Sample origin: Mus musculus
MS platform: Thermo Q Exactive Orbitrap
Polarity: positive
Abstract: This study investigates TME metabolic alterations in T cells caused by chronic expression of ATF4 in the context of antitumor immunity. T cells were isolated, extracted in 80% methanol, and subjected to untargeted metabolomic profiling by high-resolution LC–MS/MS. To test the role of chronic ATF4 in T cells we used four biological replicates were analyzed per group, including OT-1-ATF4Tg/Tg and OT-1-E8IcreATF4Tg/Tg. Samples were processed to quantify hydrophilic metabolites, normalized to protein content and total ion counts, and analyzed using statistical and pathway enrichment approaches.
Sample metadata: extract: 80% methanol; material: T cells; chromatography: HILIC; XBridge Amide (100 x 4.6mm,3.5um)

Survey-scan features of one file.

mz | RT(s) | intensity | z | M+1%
349.308 | 961 | 1.7e4 | - | -
136.021 | 963 | 2.0e4 | - | -
61.048 | 965 | 1.8e4 | - | -
201.168 | 965 | 1.8e4 | - | -
198.209 | 966 | 4.3e5 | 2 | 22
146.159 | 966 | 6.7e4 | - | -
152.070 | 966 | 5.3e4 | - | -
154.122 | 966 | 1.9e4 | - | -
184.181 | 966 | 1.8e4 | - | -
189.052 | 966 | 1.8e4 | - | -
132.097 | 968 | 3.0e5 | - | -
157.163 | 968 | 6.9e4 | - | -
182.081 | 968 | 5.0e4 | - | -
251.199 | 968 | 2.7e4 | - | -
157.161 | 968 | 2.4e4 | - | -
168.113 | 968 | 1.9e4 | - | -
192.102 | 968 | 1.7e4 | - | -
112.896 | 970 | 7.5e4 | - | -
140.143 | 970 | 6.2e4 | - | -
187.107 | 970 | 3.0e4 | - | -
104.053 | 970 | 2.1e4 | - | -
138.938 | 970 | 2.1e4 | - | -
274.273 | 970 | 1.9e4 | - | -
157.176 | 972 | 6.8e4 | - | -
157.164 | 972 | 5.9e4 | - | -
132.113 | 972 | 4.5e4 | - | -
98.919 | 972 | 2.5e4 | - | -
215.223 | 975 | 2.7e4 | - | -
190.143 | 975 | 1.9e4 | - | -
337.171 | 977 | 2.8e4 | - | -
255.243 | 977 | 2.0e4 | - | -
120.102 | 977 | 2.0e4 | - | -
823.591 | 980 | 3.9e4 | - | -
166.093 | 980 | 2.4e4 | - | -
161.071 | 980 | 2.2e4 | - | -
118.072 | 980 | 1.7e4 | - | -
182.137 | 982 | 2.2e4 | - | -
201.159 | 982 | 1.8e4 | - | -
199.090 | 982 | 1.7e4 | - | -
132.097 | 984 | 2.7e5 | - | -
229.154 | 984 | 1.4e5 | - | -
118.082 | 984 | 6.6e4 | - | -
218.860 | 984 | 2.3e4 | - | -
200.894 | 984 | 2.3e4 | - | -
243.133 | 984 | 1.9e4 | - | -
823.423 | 985 | 2.7e4 | 3 | 110
706.367 | 985 | 2.7e4 | - | -
146.129 | 985 | 2.4e4 | - | -
229.118 | 985 | 2.3e4 | - | -
191.118 | 985 | 1.8e4 | - | -
390.958 | 989 | 3.2e4 | - | -
130.050 | 991 | 1.1e5 | - | -
132.119 | 991 | 8.2e4 | - | -
431.387 | 991 | 4.7e4 | - | -
118.101 | 991 | 2.2e4 | - | -
110.071 | 991 | 2.0e4 | - | -
407.984 | 992 | 3.1e4 | - | -
163.111 | 992 | 2.7e4 | - | -
159.099 | 994 | 1.8e4 | - | -
827.919 | 996 | 1.2e5 | 3 | 178
104.053 | 996 | 1.8e4 | - | -
710.075 | 997 | 1.2e5 | - | -
260.196 | 997 | 9.2e4 | - | -
144.065 | 997 | 9.1e4 | - | -
281.048 | 997 | 2.8e4 | - | -
223.045 | 997 | 2.7e4 | - | -
828.086 | 999 | 1.8e5 | 3 | 95
710.219 | 999 | 1.2e5 | - | -
709.789 | 999 | 8.6e4 | - | -
228.195 | 999 | 6.9e4 | - | -
710.362 | 999 | 5.5e4 | - | -
709.645 | 999 | 5.1e4 | - | -
827.752 | 999 | 4.7e4 | - | -
297.022 | 999 | 2.7e4 | - | -
186.087 | 999 | 1.8e4 | - | -
709.932 | 1001 | 8.4e4 | - | -
133.107 | 1001 | 7.1e4 | - | -
245.128 | 1001 | 3.6e4 | - | -
132.061 | 1001 | 2.4e4 | - | -
710.503 | 1001 | 2.4e4 | - | -
129.074 | 1001 | 2.2e4 | - | -
153.066 | 1001 | 2.2e4 | - | -
621.440 | 1001 | 2.1e4 | - | -
198.132 | 1001 | 2.0e4 | - | -
228.232 | 1001 | 1.8e4 | - | -
189.134 | 1001 | 1.7e4 | - | -
433.384 | 1001 | 1.7e4 | - | -
212.103 | 1003 | 8.6e4 | - | -
308.217 | 1003 | 3.0e4 | - | -
166.080 | 1003 | 2.9e4 | - | -
114.893 | 1003 | 2.2e4 | - | -
148.087 | 1003 | 2.0e4 | - | -
196.108 | 1003 | 2.0e4 | - | -
132.097 | 1004 | 2.5e5 | - | -
146.159 | 1006 | 6.6e4 | - | -
118.082 | 1006 | 6.5e4 | - | -
201.159 | 1006 | 1.8e4 | - | -
224.088 | 1006 | 1.7e4 | - | -
132.085 | 1008 | 6.2e4 | - | -
227.069 | 1008 | 2.2e4 | - | -
110.071 | 1008 | 1.9e4 | - | -
161.071 | 1008 | 1.7e4 | - | -
120.102 | 1008 | 1.7e4 | - | -
162.899 | 1010 | 1.9e4 | - | -
201.123 | 1013 | 2.4e4 | - | -
226.210 | 1013 | 1.9e4 | - | -
185.092 | 1015 | 7.1e4 | - | -
246.181 | 1015 | 5.7e4 | - | -
176.116 | 1015 | 5.4e4 | - | -
235.056 | 1015 | 4.9e4 | - | -
158.092 | 1015 | 2.2e4 | - | -
133.097 | 1016 | 1.7e5 | - | -
197.101 | 1016 | 1.2e5 | - | -
213.074 | 1016 | 1.0e5 | - | -
132.118 | 1016 | 6.6e4 | - | -
146.173 | 1016 | 3.5e4 | - | -
224.139 | 1016 | 2.8e4 | - | -
146.185 | 1016 | 2.3e4 | - | -
153.066 | 1016 | 2.1e4 | - | -
219.083 | 1016 | 2.1e4 | - | -
146.145 | 1016 | 1.9e4 | - | -
83.063 | 1016 | 1.9e4 | - | -
146.155 | 1018 | 1.9e4 | - | -
108.068 | 1018 | 1.7e4 | - | -
94.930 | 1020 | 7.0e4 | - | -
175.125 | 1020 | 2.1e4 | - | -
233.078 | 1022 | 1.9e4 | - | -
184.133 | 1025 | 1.8e4 | - | -
146.175 | 1025 | 1.7e4 | - | -
166.093 | 1027 | 2.6e4 | - | -
168.113 | 1027 | 1.8e4 | - | -
163.086 | 1028 | 2.0e4 | - | -
151.062 | 1030 | 6.7e4 | - | -
133.079 | 1030 | 6.2e4 | - | -
153.065 | 1030 | 1.8e4 | - | -
357.249 | 1032 | 1.6e5 | 1 | 21
146.171 | 1032 | 8.8e4 | - | -
166.080 | 1032 | 2.6e4 | - | -
210.100 | 1032 | 2.1e4 | - | -
230.158 | 1032 | 2.0e4 | - | -
132.084 | 1034 | 5.9e4 | - | -
88.076 | 1035 | 4.5e5 | - | -
186.123 | 1035 | 2.5e4 | - | -
133.069 | 1035 | 1.9e4 | - | -
396.413 | 1037 | 2.1e4 | - | -
98.060 | 1037 | 1.9e4 | - | -
159.100 | 1037 | 1.8e4 | - | -
161.128 | 1039 | 1.3e5 | - | -
136.021 | 1040 | 1.9e4 | - | -
132.097 | 1042 | 2.3e5 | - | -
218.860 | 1042 | 1.8e4 | - | -
118.093 | 1042 | 1.7e4 | - | -
189.159 | 1047 | 7.9e4 | - | -
118.101 | 1047 | 1.7e4 | - | -
101.107 | 1047 | 1.7e4 | - | -
132.119 | 1049 | 6.2e4 | - | -
243.158 | 1049 | 4.1e4 | - | -
175.131 | 1049 | 2.9e4 | - | -
212.851 | 1049 | 2.8e4 | - | -
213.113 | 1049 | 1.8e4 | - | -
124.039 | 1051 | 2.6e5 | 1 | 8
146.159 | 1053 | 6.6e4 | - | -
132.111 | 1053 | 5.2e4 | - | -
132.112 | 1053 | 4.1e4 | - | -
261.123 | 1053 | 2.5e4 | - | -
146.019 | 1053 | 1.9e4 | - | -
110.071 | 1053 | 1.9e4 | - | -
288.195 | 1054 | 3.5e4 | - | -
309.165 | 1054 | 2.7e4 | - | -
146.145 | 1054 | 2.0e4 | - | -
132.084 | 1056 | 7.0e4 | - | -
231.170 | 1056 | 6.5e4 | - | -
139.097 | 1056 | 3.2e4 | - | -
137.065 | 1056 | 2.4e4 | - | -
118.072 | 1056 | 2.2e4 | - | -
114.893 | 1056 | 2.0e4 | - | -
194.128 | 1056 | 1.8e4 | - | -
132.098 | 1058 | 3.2e5 | - | -
369.249 | 1058 | 3.1e5 | 1 | 18
185.128 | 1058 | 1.1e5 | - | -
199.107 | 1058 | 1.0e5 | - | -
118.083 | 1058 | 8.6e4 | - | -
396.413 | 1058 | 2.0e4 | - | -
192.102 | 1058 | 1.8e4 | - | -
168.077 | 1059 | 2.5e4 | - | -
132.097 | 1061 | 2.7e5 | - | -
118.082 | 1061 | 6.4e4 | - | -
186.087 | 1061 | 1.7e4 | - | -
215.102 | 1061 | 1.7e4 | - | -
164.128 | 1063 | 1.8e4 | - | -
198.149 | 1063 | 1.8e4 | - | -
132.084 | 1065 | 5.2e4 | - | -
167.081 | 1065 | 4.4e4 | - | -
156.081 | 1065 | 1.8e4 | - | -
269.107 | 1065 | 1.7e4 | - | -
162.899 | 1068 | 1.8e4 | - | -
60.057 | 1070 | 1.8e4 | - | -
118.093 | 1071 | 1.9e4 | - | -
196.108 | 1071 | 1.8e4 | - | -
206.055 | 1075 | 1.5e5 | - | -
245.095 | 1075 | 7.1e4 | - | -
198.087 | 1075 | 5.4e4 | - | -
209.103 | 1075 | 4.7e4 | - | -
279.987 | 1075 | 2.1e4 | - | -
175.144 | 1075 | 1.8e4 | - | -
182.092 | 1077 | 5.2e4 | - | -
127.050 | 1077 | 3.4e4 | - | -
183.124 | 1078 | 3.6e4 | - | -
161.111 | 1078 | 1.8e4 | - | -
166.093 | 1080 | 2.7e4 | - | -
184.082 | 1080 | 2.3e4 | - | -
133.099 | 1082 | 1.1e5 | - | -
161.092 | 1082 | 4.5e4 | - | -
217.118 | 1082 | 2.4e4 | - | -
153.065 | 1082 | 2.2e4 | - | -
228.232 | 1082 | 2.0e4 | - | -
161.071 | 1082 | 1.8e4 | - | -
186.149 | 1083 | 7.4e4 | - | -
176.875 | 1083 | 5.0e4 | - | -
228.170 | 1083 | 2.1e4 | - | -
173.165 | 1083 | 1.9e4 | - | -
132.097 | 1085 | 2.5e5 | - | -
132.119 | 1085 | 7.0e4 | - | -
159.076 | 1085 | 2.4e4 | - | -
189.179 | 1085 | 2.2e4 | - | -
60.057 | 1085 | 1.9e4 | - | -
118.101 | 1085 | 1.9e4 | - | -
121.069 | 1085 | 1.8e4 | - | -
118.082 | 1087 | 7.2e4 | - | -
184.064 | 1087 | 2.4e4 | - | -
308.217 | 1087 | 2.3e4 | - | -
244.011 | 1087 | 2.2e4 | - | -
144.048 | 1087 | 1.8e4 | - | -
185.076 | 1090 | 1.8e5 | - | -
262.050 | 1090 | 6.2e4 | - | -
226.210 | 1090 | 2.3e4 | - | -
200.139 | 1090 | 1.9e4 | - | -
304.097 | 1094 | 2.1e4 | - | -
185.165 | 1094 | 1.9e4 | - | -
83.063 | 1094 | 1.7e4 | - | -
132.108 | 1096 | 2.1e5 | - | -
132.109 | 1096 | 9.6e4 | - | -
118.092 | 1096 | 5.1e4 | - | -
118.093 | 1096 | 2.6e4 | - | -
186.077 | 1099 | 3.2e4 | - | -
394.289 | 1099 | 3.0e4 | - | -
60.057 | 1099 | 2.1e4 | - | -
222.029 | 1101 | 1.6e5 | - | -
166.093 | 1101 | 1.9e4 | - | -
84.057 | 1104 | 2.7e4 | - | -
193.097 | 1104 | 2.6e4 | - | -
132.061 | 1104 | 2.4e4 | - | -
396.413 | 1104 | 1.9e4 | - | -
304.031 | 1104 | 1.8e4 | - | -
196.126 | 1104 | 1.7e4 | - | -
254.160 | 1106 | 1.9e4 | - | -
191.081 | 1106 | 1.9e4 | - | -
146.145 | 1106 | 1.8e4 | - | -
244.190 | 1106 | 1.7e4 | - | -
132.085 | 1108 | 5.1e4 | - | -
218.211 | 1108 | 2.4e4 | - | -
146.153 | 1108 | 1.9e4 | - | -
132.119 | 1109 | 4.9e4 | - | -
176.103 | 1109 | 1.8e4 | - | -
217.154 | 1111 | 2.0e4 | - | -
224.185 | 1111 | 1.7e4 | - | -
118.083 | 1115 | 5.9e4 | - | -
60.058 | 1116 | 2.3e4 | - | -
156.113 | 1116 | 2.2e4 | - | -
122.071 | 1116 | 1.9e4 | - | -
132.143 | 1120 | 1.8e4 | - | -
133.099 | 1125 | 9.2e4 | - | -
228.170 | 1125 | 1.9e4 | - | -
141.139 | 1125 | 1.8e4 | - | -
159.100 | 1125 | 1.8e4 | - | -
164.082 | 1125 | 1.7e4 | - | -
146.159 | 1127 | 8.0e4 | - | -
80.993 | 1127 | 2.4e4 | - | -
192.138 | 1128 | 2.3e4 | - | -
226.073 | 1128 | 1.8e4 | - | -
133.099 | 1135 | 8.2e4 | - | -
104.107 | 1135 | 6.9e4 | - | -
152.888 | 1137 | 1.8e4 | - | -
132.097 | 1139 | 2.1e5 | - | -
236.122 | 1140 | 2.1e4 | - | -
175.131 | 1140 | 1.8e4 | - | -
98.060 | 1142 | 2.3e4 | - | -
118.083 | 1144 | 5.8e4 | - | -
129.074 | 1146 | 1.9e4 | - | -
217.118 | 1146 | 1.8e4 | - | -
201.159 | 1147 | 2.7e4 | - | -
166.093 | 1147 | 1.9e4 | - | -
103.050 | 1147 | 1.8e4 | - | -
146.087 | 1147 | 1.8e4 | - | -
167.101 | 1147 | 1.7e4 | - | -
170.092 | 1149 | 2.1e4 | - | -
274.274 | 1149 | 1.9e4 | - | -
146.159 | 1151 | 8.9e4 | - | -
95.024 | 1151 | 1.9e4 | - | -
139.097 | 1152 | 3.5e4 | - | -
233.078 | 1152 | 2.9e4 | - | -
308.217 | 1152 | 1.8e4 | - | -
171.185 | 1154 | 4.3e4 | - | -
153.066 | 1154 | 2.3e4 | - | -
132.143 | 1154 | 1.9e4 | - | -
105.102 | 1154 | 1.8e4 | - | -
230.158 | 1154 | 1.7e4 | - | -
132.113 | 1156 | 3.1e4 | - | -
200.176 | 1156 | 2.0e4 | - | -
132.097 | 1158 | 1.7e5 | - | -
197.092 | 1159 | 2.0e4 | - | -
198.149 | 1159 | 1.9e4 | - | -
135.080 | 1161 | 2.0e4 | - | -
146.087 | 1161 | 2.0e4 | - | -
132.077 | 1161 | 1.9e4 | - | -
256.175 | 1163 | 5.0e4 | - | -
189.052 | 1163 | 4.8e4 | - | -
239.149 | 1163 | 2.7e4 | - | -
180.076 | 1163 | 1.9e4 | - | -
208.075 | 1163 | 1.8e4 | - | -
141.139 | 1163 | 1.7e4 | - | -
193.097 | 1163 | 1.7e4 | - | -
198.209 | 1165 | 3.9e5 | 2 | 26
133.099 | 1165 | 9.6e4 | - | -
196.126 | 1165 | 2.2e4 | - | -
168.113 | 1165 | 2.1e4 | - | -
161.071 | 1165 | 1.9e4 | - | -
196.108 | 1165 | 1.8e4 | - | -
247.166 | 1165 | 1.7e4 | - | -
133.060 | 1165 | 1.7e4 | - | -
132.097 | 1166 | 2.2e5 | - | -
146.159 | 1166 | 9.5e4 | - | -
118.082 | 1166 | 5.9e4 | - | -
132.119 | 1166 | 5.0e4 | - | -
146.117 | 1166 | 3.8e4 | - | -
146.075 | 1166 | 1.9e4 | - | -
144.982 | 1168 | 3.9e4 | - | -
214.143 | 1168 | 2.0e4 | - | -
176.139 | 1173 | 6.2e4 | - | -
84.057 | 1173 | 3.9e4 | - | -
60.058 | 1173 | 3.8e4 | - | -
207.124 | 1173 | 1.9e4 | - | -
146.160 | 1175 | 8.6e4 | - | -
139.098 | 1175 | 3.4e4 | - | -
146.092 | 1175 | 2.5e4 | - | -
106.046 | 1175 | 2.4e4 | - | -
108.068 | 1175 | 2.3e4 | - | -
226.073 | 1175 | 1.7e4 | - | -
208.133 | 1182 | 2.2e4 | - | -
132.120 | 1185 | 4.3e4 | - | -
213.102 | 1185 | 1.7e4 | - | -
132.097 | 1187 | 1.7e5 | - | -
126.074 | 1187 | 9.2e4 | - | -
217.104 | 1187 | 4.4e4 | - | -
148.087 | 1187 | 3.6e4 | - | -
146.087 | 1187 | 2.0e4 | - | -
132.077 | 1190 | 1.7e4 | - | -
178.122 | 1192 | 1.7e5 | - | -
134.117 | 1192 | 6.6e4 | - | -
210.100 | 1192 | 2.2e4 | - | -
129.074 | 1192 | 1.8e4 | - | -
118.083 | 1194 | 5.1e4 | - | -
60.057 | 1194 | 2.4e4 | - | -
98.060 | 1194 | 2.2e4 | - | -
200.139 | 1194 | 1.8e4 | - | -
201.102 | 1194 | 1.7e4 | - | -
213.113 | 1194 | 1.7e4 | - | -
173.078 | 1196 | 5.1e4 | - | -
153.066 | 1196 | 1.9e4 | - | -
146.159 | 1197 | 1.1e5 | - | -
133.099 | 1197 | 6.9e4 | - | -
137.065 | 1197 | 2.1e4 | - | -
146.075 | 1197 | 2.1e4 | - | -
247.166 | 1197 | 1.8e4 | - | -
132.097 | 1199 | 1.8e5 | - | -
147.084 | 1199 | 1.8e5 | - | -
119.060 | 1199 | 1.8e4 | - | -
194.128 | 1201 | 2.1e4 | - | -
89.115 | 1201 | 1.7e4 | - | -
208.108 | 1203 | 5.2e4 | - | -
83.063 | 1203 | 3.4e4 | - | -
179.126 | 1203 | 2.1e4 | - | -
300.201 | 1203 | 1.8e4 | - | -
195.122 | 1204 | 2.4e5 | - | -
286.237 | 1204 | 1.7e4 | - | -
135.084 | 1206 | 4.4e4 | - | -
122.071 | 1206 | 2.1e4 | - | -
203.223 | 1208 | 3.8e5 | - | -
132.120 | 1210 | 3.9e4 | - | -
308.217 | 1213 | 3.5e4 | - | -
146.175 | 1213 | 3.0e4 | - | -
133.099 | 1215 | 6.0e4 | - | -
204.226 | 1215 | 4.1e4 | - | -
257.233 | 1215 | 3.8e4 | - | -
116.071 | 1216 | 4.0e5 | - | -
146.171 | 1216 | 1.4e5 | - | -
146.170 | 1216 | 1.2e5 | - | -
147.162 | 1218 | 2.0e5 | - | -
146.159 | 1218 | 1.1e5 | - | -
222.000 | 1218 | 3.4e4 | - | -
